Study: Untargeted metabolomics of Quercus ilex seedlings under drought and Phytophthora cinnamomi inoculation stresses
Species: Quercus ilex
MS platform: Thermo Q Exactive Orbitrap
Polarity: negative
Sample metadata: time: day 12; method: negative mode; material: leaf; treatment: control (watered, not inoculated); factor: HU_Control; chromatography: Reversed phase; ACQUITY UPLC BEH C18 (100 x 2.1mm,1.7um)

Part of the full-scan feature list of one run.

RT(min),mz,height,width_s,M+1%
6.06,523.2391,4.8e6,4,26
6.06,431.1920,4.7e6,5,22
6.06,465.1187,1.3e6,3,25
6.06,563.1942,9.5e5,3,35
6.06,569.1615,9.5e5,3,25
6.06,537.2185,9.3e5,3,-
6.07,517.1899,4.4e6,3,22
6.07,547.1796,2.1e6,3,23
6.07,585.1778,9.9e5,3,22
6.07,519.1712,2.8e6,3,25
6.07,319.1395,1.5e6,3,16
6.07,551.2131,1.1e6,2,27
6.08,345.1551,4.8e6,3,18
6.08,499.1801,3.0e6,8,-
6.08,547.2391,2.5e6,3,24
6.08,593.1868,9.6e5,3,36
6.08,423.1789,7.9e5,3,-
6.08,587.1589,7.7e5,3,27
6.08,423.1504,1.4e6,3,19
6.08,615.2264,8.4e5,3,31
6.08,445.2078,8.1e5,3,28
6.09,501.1955,8.0e6,3,24
6.09,447.1871,2.3e6,5,21
6.09,485.1793,1.5e6,3,17
6.09,600.3894,7.0e6,3,34
6.09,503.1773,2.3e6,3,25
6.09,511.1448,1.0e6,3,28
6.10,678.4052,8.8e6,3,37
6.10,696.3639,4.5e6,3,48
6.10,662.3897,3.5e6,3,33
6.10,635.2532,2.2e6,3,29
6.10,627.4083,2.2e6,3,37
6.10,682.3481,1.9e6,3,47
6.10,503.1402,1.2e6,3,29
6.10,443.1536,9.4e5,3,23
6.10,676.3952,8.8e5,3,42
6.10,447.0931,2.6e6,3,27
6.10,375.1656,2.3e6,3,22
6.10,651.0962,2.0e6,3,40
6.10,727.0913,1.8e6,3,41
6.10,665.0910,1.7e6,3,35
6.10,212.9107,1.3e6,50,-
6.10,665.2423,8.4e5,4,39
6.11,113.9887,7.6e6,3,-
6.11,214.1447,2.8e6,3,12
6.12,78.9589,2.4e6,5,-
6.12,601.2298,1.0e6,3,33
6.12,541.1741,9.1e5,3,36
6.12,671.1977,8.2e5,3,36
6.12,633.2565,8.0e5,2,43
6.12,537.2548,3.8e6,3,28
6.12,481.1687,1.8e6,3,22
6.12,497.1445,9.1e5,3,28
6.12,627.0988,7.9e5,4,-
6.13,429.1762,5.4e6,3,21
6.13,393.1765,1.6e6,4,19
6.13,597.1797,8.8e5,3,32
6.13,521.2023,4.1e6,3,31
6.13,413.1814,2.6e6,3,20
6.13,635.1955,2.1e6,3,37
6.13,449.1089,1.5e6,3,27
6.13,387.1198,8.0e5,4,24
6.14,603.2444,2.1e6,3,42
6.14,649.2499,1.8e6,3,38
6.15,113.9887,7.3e6,2,-
6.15,423.2963,1.4e6,3,28
6.15,605.1656,1.0e6,3,43
6.15,553.1924,9.0e5,3,31
6.15,525.1606,8.2e5,3,32
6.16,465.1187,1.4e6,3,24
6.16,361.1501,1.2e6,6,-
6.16,567.0804,1.1e6,3,35
6.16,471.1060,8.8e5,3,22
6.16,445.1688,7.7e6,3,20
6.16,130.9440,3.9e6,4,-
6.16,447.0566,2.0e6,4,-
6.16,533.1060,1.7e6,3,24
6.16,367.1524,1.4e6,3,-
6.17,541.1346,4.0e6,3,30
6.17,429.1527,2.6e6,3,17
6.17,425.1006,1.9e6,3,26
6.17,403.1144,1.7e6,3,25
6.17,457.1112,2.1e6,3,22
6.17,617.2235,1.7e6,3,39
6.17,157.0868,1.6e6,3,-
6.17,639.2054,1.1e6,3,-
6.18,473.1662,3.8e6,3,27
6.18,403.1607,3.7e6,3,22
6.18,343.1394,2.3e6,3,17
6.18,487.1008,1.9e6,3,18
6.18,421.2804,1.6e6,3,-
6.18,227.0705,1.3e6,3,17
6.18,489.0667,9.8e5,4,-
6.18,469.1926,1.4e6,3,22
6.18,461.1451,1.3e6,3,30
6.19,535.1558,1.3e6,3,27
6.19,419.2284,7.0e6,3,21
6.19,537.1974,2.5e6,3,26
6.19,379.1971,1.6e6,3,19
6.19,487.2157,1.4e6,3,31
6.19,514.1136,1.1e6,3,27
6.19,473.2018,8.8e5,3,29
6.19,131.9442,8.7e5,19,-
6.20,130.9440,7.6e6,7,-
6.20,505.0987,5.4e6,3,31
6.20,501.1431,3.0e6,4,34
6.20,432.1865,2.6e6,3,24
6.20,289.1113,1.2e6,3,-
6.20,517.1555,8.5e5,3,-
6.20,103.8012,8.0e5,3,-
6.20,479.2131,8.3e6,5,23
6.20,603.1845,3.2e6,3,29
6.20,487.1276,1.3e6,3,24
6.20,461.0726,1.2e6,4,26
6.21,203.1287,2.6e6,3,-
6.21,541.1842,1.6e6,3,25
6.21,921.4117,1.2e6,2,40
6.21,808.5911,1.0e6,3,46
6.21,461.2027,9.4e5,3,33
6.21,313.2131,7.8e5,3,-
6.21,529.1895,1.4e6,3,30
6.21,577.2495,8.7e5,3,-
6.21,451.1817,8.4e5,3,-
6.22,619.2003,5.2e6,3,28
6.22,78.9589,2.3e6,3,-
6.22,547.2004,1.5e6,9,-
6.22,429.1759,1.3e6,3,23
6.22,461.1085,8.0e5,3,36
6.22,601.2130,4.5e6,3,32
6.22,499.1828,1.0e6,3,25
6.22,449.1667,8.5e5,3,-
6.23,515.0800,1.4e6,3,27
6.23,561.2170,1.4e6,3,25
6.23,601.1763,1.1e6,3,27
6.23,503.1559,8.0e5,3,26
6.23,485.1275,1.5e6,3,20
6.23,433.1136,1.1e6,4,-
6.23,629.2444,1.1e6,2,32
6.24,493.2288,5.8e6,3,26
6.24,539.2130,3.6e6,3,33
6.24,613.1193,3.4e6,3,35
6.24,395.1918,1.5e6,6,-
6.24,607.2005,1.2e6,3,31
6.24,561.0856,9.4e5,3,23
6.25,547.2390,2.3e6,3,25
6.25,191.0349,1.5e6,3,-
6.25,615.2270,9.0e5,3,28
6.26,625.1193,4.0e6,3,31
6.26,421.2805,1.4e6,4,27
6.26,367.1969,8.5e5,3,-
6.26,503.1405,7.9e6,3,20
6.26,615.2652,1.4e6,4,26
6.26,533.2226,9.9e5,3,23
6.26,421.1291,7.9e5,3,27
6.27,597.1820,6.4e6,3,29
6.27,583.1088,3.1e6,3,31
6.27,665.1695,2.8e6,3,31
6.27,403.1606,2.1e6,3,-
6.27,463.1811,1.5e6,3,24
6.27,145.0868,1.1e6,5,-
6.27,551.1770,8.5e5,3,-
6.27,387.0905,3.2e6,3,16
6.27,175.0246,1.9e6,4,-
6.27,605.2424,1.4e6,3,29
6.27,611.1588,1.3e6,3,30
6.28,347.1707,3.7e6,3,17
6.28,211.0974,1.5e6,3,14
6.29,433.2076,5.0e6,3,-
6.29,501.1962,2.0e6,6,29
6.29,459.1297,1.6e6,3,21
6.29,573.1219,1.3e6,3,26
6.30,91.0036,5.1e6,31,-
6.30,365.1813,1.4e6,3,20
6.30,575.0800,1.0e6,3,23
6.30,985.2252,1.0e6,2,49
6.30,605.0915,7.7e5,3,35
6.30,591.0966,4.2e6,3,28
6.30,555.2074,3.7e6,3,31
6.30,545.0908,2.9e6,3,26
6.30,431.1556,2.2e6,3,22
6.30,621.1069,2.2e6,3,31
6.30,449.2027,2.0e6,4,21
6.30,575.1016,1.8e6,3,29
6.31,429.1763,4.3e6,3,23
6.31,491.0830,3.6e6,3,23
6.31,461.2027,1.8e6,3,24
6.31,499.1433,1.3e6,3,20
6.31,445.1690,9.5e5,4,22
6.31,130.9440,4.6e6,3,-
6.31,204.9463,3.8e6,3,7
6.31,623.1614,9.1e5,3,35
6.31,287.1498,9.0e5,3,17
6.31,563.2341,8.4e5,3,29
6.32,555.2238,2.4e6,3,43
6.32,565.2284,1.4e6,3,34
6.32,235.9259,2.1e6,11,-
6.32,417.0825,1.8e6,3,23
6.32,611.2339,9.7e5,3,29
6.33,487.1608,2.2e6,3,34
6.33,221.9466,2.1e6,47,-
